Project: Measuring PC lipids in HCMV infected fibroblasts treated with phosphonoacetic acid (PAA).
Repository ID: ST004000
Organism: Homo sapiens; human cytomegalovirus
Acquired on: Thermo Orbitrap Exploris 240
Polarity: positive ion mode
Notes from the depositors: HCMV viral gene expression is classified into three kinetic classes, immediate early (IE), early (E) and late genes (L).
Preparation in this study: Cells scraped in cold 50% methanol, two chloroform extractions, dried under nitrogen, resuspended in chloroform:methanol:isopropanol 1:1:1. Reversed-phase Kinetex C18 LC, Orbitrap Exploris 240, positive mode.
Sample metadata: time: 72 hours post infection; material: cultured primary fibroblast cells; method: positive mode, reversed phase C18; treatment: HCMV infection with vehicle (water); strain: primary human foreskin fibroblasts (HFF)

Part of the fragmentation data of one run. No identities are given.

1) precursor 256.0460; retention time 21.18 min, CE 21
{"mz_array": [88.0757, 125.1074, 157.0793, 194.0092, 256.0461], "intensity_array": [8, 9, 7, 55, 100]}

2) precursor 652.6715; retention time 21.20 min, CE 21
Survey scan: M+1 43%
{"mz_array": [88.1120, 146.9160, 159.2034, 257.8358, 312.8803, 343.0008, 415.4152, 420.6994, 432.1012, 513.6810, 565.5687, 652.6697], "intensity_array": [100, 6, 7, 6, 6, 5, 6, 7, 6, 7, 10, 27]}

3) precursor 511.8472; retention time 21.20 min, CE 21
{"mz_array": [55.5096, 60.5232, 60.8155, 64.8490, 71.4564, 77.9710, 102.3638, 133.0860, 194.6628, 202.5638], "intensity_array": [54, 61, 62, 58, 68, 61, 57, 100, 60, 60]}

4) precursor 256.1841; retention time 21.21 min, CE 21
{"mz_array": [88.0757, 125.1071, 194.0093, 256.1841], "intensity_array": [1, 1, 4, 100]}

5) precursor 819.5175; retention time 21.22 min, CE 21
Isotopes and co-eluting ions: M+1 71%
{"mz_array": [156.1743, 167.1946, 207.1435, 328.7171, 329.9398, 341.9692, 357.8798, 429.2420, 438.1220, 794.8146], "intensity_array": [100, 59, 57, 71, 59, 57, 62, 57, 60, 74]}

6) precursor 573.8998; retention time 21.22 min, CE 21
{"mz_array": [224.8346, 257.0101, 268.2868, 304.9438], "intensity_array": [75, 100, 88, 87]}

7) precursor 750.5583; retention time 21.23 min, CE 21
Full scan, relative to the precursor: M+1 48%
{"mz_array": [88.1120, 750.5584], "intensity_array": [100, 54]}

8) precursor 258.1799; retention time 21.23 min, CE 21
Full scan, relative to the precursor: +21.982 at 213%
{"mz_array": [77.9274, 116.0579, 150.1681, 196.0047, 199.8495, 203.9122, 256.2827, 258.1788], "intensity_array": [3, 4, 3, 11, 3, 3, 4, 100]}

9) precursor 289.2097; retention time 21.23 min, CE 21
{"mz_array": [60.6074, 88.1120, 103.3578, 108.4120, 138.7802, 148.2283, 149.7656], "intensity_array": [12, 100, 11, 12, 13, 14, 11]}

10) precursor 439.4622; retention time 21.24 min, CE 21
{"mz_array": [58.1488, 59.3042, 65.4745, 70.5245, 77.4893, 80.4845, 83.6374, 84.4152, 196.2635, 252.2448, 273.7589, 311.9290, 386.5229], "intensity_array": [94, 84, 97, 78, 85, 100, 78, 75, 83, 79, 84, 76, 84]}

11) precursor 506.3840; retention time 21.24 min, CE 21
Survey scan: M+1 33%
{"mz_array": [88.1122, 303.7591, 316.1931, 506.3804], "intensity_array": [83, 70, 79, 100]}

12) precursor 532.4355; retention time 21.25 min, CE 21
{"mz_array": [82.9493, 84.9195, 135.0539, 142.1226, 351.0851, 427.0194, 432.9912], "intensity_array": [21, 20, 22, 100, 19, 20, 23]}

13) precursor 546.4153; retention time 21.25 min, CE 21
{"mz_array": [156.1385, 224.2768, 272.8025, 281.0108, 353.8595, 389.7356, 473.6540], "intensity_array": [100, 51, 43, 43, 47, 49, 45]}

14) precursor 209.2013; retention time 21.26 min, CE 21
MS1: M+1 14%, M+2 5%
{"mz_array": [149.0233, 167.0337, 209.2010], "intensity_array": [4, 1, 100]}

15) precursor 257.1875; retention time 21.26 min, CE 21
{"mz_array": [70.0147, 81.0945, 180.0038, 184.0544, 195.0127, 223.9288, 224.0345, 226.9851, 257.1876], "intensity_array": [1, 1, 1, 1, 3, 1, 1, 1, 100]}

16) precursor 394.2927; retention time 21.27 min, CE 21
{"mz_array": [88.0882, 100.0115, 100.9704, 135.1768, 145.0368, 149.0231, 150.0264, 151.0278, 202.0897, 209.1177, 214.8728, 281.8899, 283.0330, 335.3064, 394.2985], "intensity_array": [31, 34, 35, 31, 32, 47, 49, 43, 67, 100, 33, 31, 37, 31, 52]}

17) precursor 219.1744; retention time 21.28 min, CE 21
{"mz_array": [58.0257, 69.9941, 72.9787, 75.8757, 94.8609, 98.0075, 124.8332, 169.9005, 219.1743], "intensity_array": [2, 3, 2, 3, 3, 2, 3, 3, 100]}

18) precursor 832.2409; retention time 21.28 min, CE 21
{"mz_array": [149.0444, 170.0137, 170.1897, 221.0848, 228.2693, 239.0952, 281.0516, 299.0619, 307.2464, 325.2052, 325.2293, 344.9782, 355.0693, 359.0291, 415.0372, 429.0937, 634.8250, 832.2401], "intensity_array": [8, 8, 8, 21, 9, 17, 9, 22, 7, 8, 8, 9, 49, 11, 10, 9, 9, 100]}

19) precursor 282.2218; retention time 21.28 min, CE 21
{"mz_array": [170.1135, 202.0898, 206.9972, 264.7062, 282.2217], "intensity_array": [4, 7, 4, 4, 100]}

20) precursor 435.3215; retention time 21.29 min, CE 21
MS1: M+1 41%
{"mz_array": [140.0054, 157.8646, 216.1115, 232.9687, 261.8979, 295.3331, 435.3245], "intensity_array": [22, 20, 21, 18, 20, 25, 100]}

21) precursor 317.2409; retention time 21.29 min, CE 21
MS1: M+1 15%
{"mz_array": [64.2648, 64.5522, 93.6945, 102.1278, 145.4286, 179.3255], "intensity_array": [8, 9, 11, 100, 9, 10]}

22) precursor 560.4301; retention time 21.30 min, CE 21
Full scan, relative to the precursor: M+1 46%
{"mz_array": [59.2467, 67.0581, 78.5200, 97.5390, 100.9655, 113.5743, 143.7636, 170.1541, 183.4362], "intensity_array": [50, 43, 46, 53, 44, 50, 45, 100, 47]}

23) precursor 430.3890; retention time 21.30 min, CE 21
{"mz_array": [60.0808, 64.9774, 82.9379, 158.9639, 166.9008, 177.8078, 330.0530, 354.7587, 418.7091], "intensity_array": [20, 15, 6, 100, 7, 7, 5, 5, 7]}

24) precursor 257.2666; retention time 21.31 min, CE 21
{"mz_array": [195.0125, 196.0053, 218.9695, 257.2668], "intensity_array": [3, 1, 1, 100]}

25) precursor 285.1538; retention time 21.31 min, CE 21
{"mz_array": [116.9661, 159.0128, 201.0600, 218.2254, 241.0918, 243.1071, 285.1538], "intensity_array": [35, 55, 37, 6, 20, 72, 100]}

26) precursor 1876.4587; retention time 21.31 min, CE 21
{"mz_array": [156.5453, 195.3525, 217.4677, 259.7131, 351.6615, 737.7585, 998.8759, 1021.5983], "intensity_array": [83, 85, 86, 88, 83, 93, 100, 90]}

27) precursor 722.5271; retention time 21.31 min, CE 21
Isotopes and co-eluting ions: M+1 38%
{"mz_array": [141.1639, 158.9639, 179.1360, 227.0950, 247.8813, 274.8859, 283.0735, 458.2290, 665.4647], "intensity_array": [73, 76, 66, 85, 69, 77, 73, 65, 100]}

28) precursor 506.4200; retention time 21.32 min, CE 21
{"mz_array": [116.1071, 125.9108, 128.9135, 260.7484], "intensity_array": [100, 48, 51, 60]}

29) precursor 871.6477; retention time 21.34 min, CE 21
{"mz_array": [134.1590, 156.8599, 202.2004, 209.2011, 220.1153, 277.9151, 756.7877, 839.5376], "intensity_array": [9, 9, 11, 100, 12, 9, 10, 11]}

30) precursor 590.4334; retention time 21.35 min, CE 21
{"mz_array": [102.1277, 202.0900, 228.9330, 292.0321, 330.8441, 356.8299, 515.3938], "intensity_array": [100, 22, 15, 12, 31, 13, 15]}

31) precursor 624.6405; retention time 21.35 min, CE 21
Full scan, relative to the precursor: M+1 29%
{"mz_array": [88.1122, 132.8666, 221.0829, 436.8741, 441.8328, 498.0429, 513.2558, 566.5729, 569.3200, 601.7061], "intensity_array": [100, 14, 14, 13, 14, 13, 31, 28, 21, 14]}

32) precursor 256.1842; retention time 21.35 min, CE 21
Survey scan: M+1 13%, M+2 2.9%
{"mz_array": [174.1058, 194.0092, 203.0853, 256.1841], "intensity_array": [1, 4, 1, 100]}

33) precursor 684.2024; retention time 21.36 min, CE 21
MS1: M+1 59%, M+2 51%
{"mz_array": [73.0468, 103.0315, 112.9090, 221.0849, 239.0948, 281.0502, 341.0170, 355.0695, 359.0287, 429.0891, 491.7978, 560.9754, 577.0135, 674.4511, 680.1561, 684.2034], "intensity_array": [5, 4, 4, 7, 5, 4, 12, 22, 24, 35, 4, 4, 5, 4, 4, 100]}

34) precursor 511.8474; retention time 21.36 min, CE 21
{"mz_array": [88.1122, 100.0518, 119.1179, 133.0859, 327.2008, 450.9728], "intensity_array": [72, 75, 67, 89, 100, 85]}

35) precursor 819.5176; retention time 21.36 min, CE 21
{"mz_array": [91.1009, 150.0762, 156.1744, 310.8517, 429.2384], "intensity_array": [37, 35, 100, 34, 60]}

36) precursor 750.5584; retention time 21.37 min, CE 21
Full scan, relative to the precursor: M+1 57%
{"mz_array": [88.1120, 750.5582], "intensity_array": [100, 53]}

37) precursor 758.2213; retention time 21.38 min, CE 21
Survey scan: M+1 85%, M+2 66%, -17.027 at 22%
{"mz_array": [107.1201, 142.9509, 149.0452, 209.1412, 221.0845, 225.0429, 239.0951, 281.0513, 299.0617, 341.0179, 355.0712, 359.0290, 415.0365, 429.0881, 503.1079, 758.2213], "intensity_array": [3, 3, 7, 2, 7, 4, 6, 15, 31, 7, 13, 11, 15, 11, 13, 100]}

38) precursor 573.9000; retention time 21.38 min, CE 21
{"mz_array": [62.9586, 64.9375, 66.9543, 84.9635, 149.0247, 213.1398, 216.7546, 250.2073, 366.3884, 413.3504], "intensity_array": [68, 73, 89, 71, 85, 89, 78, 72, 81, 100]}

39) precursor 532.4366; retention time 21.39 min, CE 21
{"mz_array": [61.9612, 77.9330, 142.1227, 158.9323, 297.7421, 298.3350], "intensity_array": [26, 21, 100, 21, 22, 26]}

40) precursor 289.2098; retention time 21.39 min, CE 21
{"mz_array": [60.0357, 88.1120, 102.1272, 193.0005, 282.0970], "intensity_array": [9, 100, 9, 9, 11]}
